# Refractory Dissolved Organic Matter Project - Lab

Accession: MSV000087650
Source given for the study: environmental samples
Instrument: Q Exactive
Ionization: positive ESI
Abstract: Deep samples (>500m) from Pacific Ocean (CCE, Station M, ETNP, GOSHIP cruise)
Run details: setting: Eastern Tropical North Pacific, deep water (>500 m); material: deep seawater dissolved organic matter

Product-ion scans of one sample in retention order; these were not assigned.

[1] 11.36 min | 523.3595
[
77.0493: 2
84.0020: 2
89.0113: 2
109.1005: 2
117.0375: 2
152.1680: 2
211.0935: 21
226.2835: 2
239.9331: 2
267.1207: 4
273.8883: 2
313.2741: 3
347.3135: 2
353.4253: 2
370.2169: 2
440.0306: 2
523.3527: 100
]

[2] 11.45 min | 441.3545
[
61.9044: 1
65.0078: 1
67.9327: 1
134.0146: 1
167.8753: 1
214.7990: 1
222.0594: 1
288.9135: 1
315.1534: 3
328.8727: 1
373.1602: 3
383.1823: 9
441.3585: 100
]

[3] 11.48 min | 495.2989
[
58.9853: 4
59.9115: 4
165.9065: 4
250.7270: 4
327.0798: 8
337.3249: 4
344.7176: 5
383.1380: 23
439.2023: 28
466.0603: 4
495.3035: 100
]

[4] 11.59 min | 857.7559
[
279.2283: 2
305.2439: 14
319.2583: 10
561.4835: 100
562.4861: 10
601.5148: 67
602.5183: 10
857.7518: 36
]

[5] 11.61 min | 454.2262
[
50.9347: 21
128.0296: 24
181.9528: 26
196.0199: 38
262.9601: 26
262.9847: 28
268.7600: 22
301.2896: 25
307.2939: 25
319.3026: 24
336.8027: 100
386.1842: 35
426.7988: 26
]

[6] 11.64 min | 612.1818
[
91.0569: 41
93.0538: 4
114.0729: 14
149.0444: 8
167.0549: 27
168.0545: 6
169.0514: 6
221.0836: 10
223.0793: 5
225.0423: 4
239.0943: 52
240.0949: 17
241.0914: 24
268.9771: 8
270.9751: 7
285.0085: 20
286.0092: 10
287.0090: 15
299.0609: 35
300.0612: 16
301.0584: 32
303.0191: 13
304.0197: 5
305.0179: 10
344.9748: 6
346.9726: 8
355.0689: 61
356.0697: 38
357.0669: 100
373.0788: 10
374.0798: 6
375.0769: 16
417.0332: 8
418.9940: 6
419.9942: 5
420.9921: 21
]

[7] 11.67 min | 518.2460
[
336.3255: 11
337.3287: 2
368.3518: 15
369.3547: 3
376.3178: 100
377.3211: 20
390.3334: 54
391.3367: 12
]

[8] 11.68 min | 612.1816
[
91.0569: 40
93.0538: 4
114.0729: 14
149.0445: 9
167.0550: 32
168.0551: 6
169.0513: 7
221.0833: 11
223.0799: 5
225.0419: 5
239.0944: 55
240.0950: 15
241.0914: 21
268.9771: 8
270.9746: 8
285.0089: 20
286.0089: 8
287.0093: 16
299.0612: 38
300.0615: 14
301.0585: 33
303.0191: 13
304.0193: 6
305.0182: 9
344.9746: 5
346.9728: 6
355.0692: 60
356.0698: 36
357.0672: 100
373.0796: 11
374.0810: 6
375.0775: 20
417.0343: 9
418.9951: 6
419.9945: 6
420.9929: 19
]

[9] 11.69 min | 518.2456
[
336.3253: 12
368.3514: 15
376.3177: 100
390.3333: 54
]

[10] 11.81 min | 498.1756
[
67.9706: 33
81.0697: 39
84.0126: 33
86.9288: 46
95.0849: 35
103.0137: 30
124.9514: 31
140.1564: 30
185.8796: 34
255.3076: 31
301.2913: 50
313.3042: 32
319.3004: 100
322.8020: 29
357.7603: 30
372.1669: 72
427.8943: 30
473.7959: 32
]

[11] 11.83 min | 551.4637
[
59.0489: 1
173.1514: 1
282.2769: 1
495.2644: 1
551.4630: 100
]

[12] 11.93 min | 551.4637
[
550.4497: 1
550.5422: 1
550.6268: 11
551.3923: 3
551.4632: 100
551.6224: 5
]

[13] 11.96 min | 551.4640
[
550.4493: 1
550.5412: 2
550.6263: 17
551.4628: 100
551.6234: 7
]

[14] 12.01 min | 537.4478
[
281.2942: 5
282.2784: 20
299.3049: 7
537.4473: 100
]

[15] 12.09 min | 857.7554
[
195.8603: 2
279.2301: 4
305.2439: 17
319.2612: 12
561.4831: 100
562.4860: 8
601.5143: 67
602.5187: 9
857.7535: 38
]

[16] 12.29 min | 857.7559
[
279.2290: 4
305.2435: 15
319.2593: 13
561.4830: 100
562.4875: 6
601.5142: 72
602.5237: 5
857.7532: 51
]

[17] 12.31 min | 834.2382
[
91.0570: 24
114.0730: 8
149.0442: 20
167.0551: 52
168.0554: 8
221.0834: 16
225.0419: 29
226.0431: 8
239.0943: 89
240.0953: 23
241.0910: 22
268.9780: 9
281.0512: 7
285.0086: 23
287.0085: 7
299.0609: 100
300.0617: 38
301.0585: 45
303.0193: 12
304.0215: 7
344.9764: 14
346.9747: 8
355.0688: 87
356.0694: 47
357.0672: 64
359.0277: 46
360.0286: 23
361.0255: 27
373.0786: 15
374.0846: 7
375.0760: 10
415.0345: 9
416.0407: 8
417.0313: 13
419.9969: 8
420.9910: 9
]

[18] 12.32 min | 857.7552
[
279.2290: 3
305.2450: 16
319.2602: 15
422.1700: 2
447.2967: 2
561.4835: 100
601.5141: 72
602.5222: 2
857.7555: 50
]

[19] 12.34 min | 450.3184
[
358.3065: 22
360.3224: 100
376.3179: 3
404.3120: 9
450.3176: 99
]

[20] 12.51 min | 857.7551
[
279.2306: 4
305.2440: 13
319.2589: 12
561.4829: 100
562.4879: 7
601.5133: 71
602.5216: 4
844.4103: 3
857.7533: 46
]

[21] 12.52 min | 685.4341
[
670.4089: 1
685.4333: 100
]

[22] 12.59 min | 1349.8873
[
70.9531: 2
122.9314: 2
241.9177: 4
302.1826: 3
324.3109: 2
535.7973: 3
552.3136: 3
624.6923: 3
660.5347: 3
685.4335: 56
686.4363: 100
687.4409: 56
798.1976: 3
819.3986: 3
852.0764: 3
]

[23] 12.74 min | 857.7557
[
157.1949: 2
279.2291: 3
305.2436: 14
319.2603: 11
561.4828: 100
562.4936: 3
601.5145: 62
857.7548: 46
]

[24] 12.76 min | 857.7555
[
196.0156: 2
279.2292: 3
305.2439: 13
319.2599: 12
445.7122: 2
561.4832: 100
562.4972: 4
601.5140: 74
602.5228: 5
696.3337: 2
857.7556: 48
]

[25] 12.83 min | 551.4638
[
88.9096: 1
282.2807: 1
551.4628: 100
]

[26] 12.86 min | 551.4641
[
282.2816: 1
439.2064: 1
551.4628: 100
]

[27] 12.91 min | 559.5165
[
558.5074: 1
559.3983: 22
559.5156: 100
]

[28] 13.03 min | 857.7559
[
279.2312: 4
305.2441: 15
319.2604: 11
561.4834: 100
562.4873: 10
601.5143: 63
602.5270: 5
857.7526: 48
]

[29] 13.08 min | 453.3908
[
51.9251: 3
67.8948: 3
74.9909: 3
88.1217: 3
146.1105: 3
245.8454: 3
253.9036: 3
271.0185: 3
294.0009: 4
336.8027: 3
337.1395: 7
342.7037: 3
385.1771: 49
388.9239: 3
415.3827: 3
445.9623: 3
453.3861: 100
]

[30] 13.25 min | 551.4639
[
550.5422: 2
550.6266: 27
551.4631: 100
551.6262: 12
]
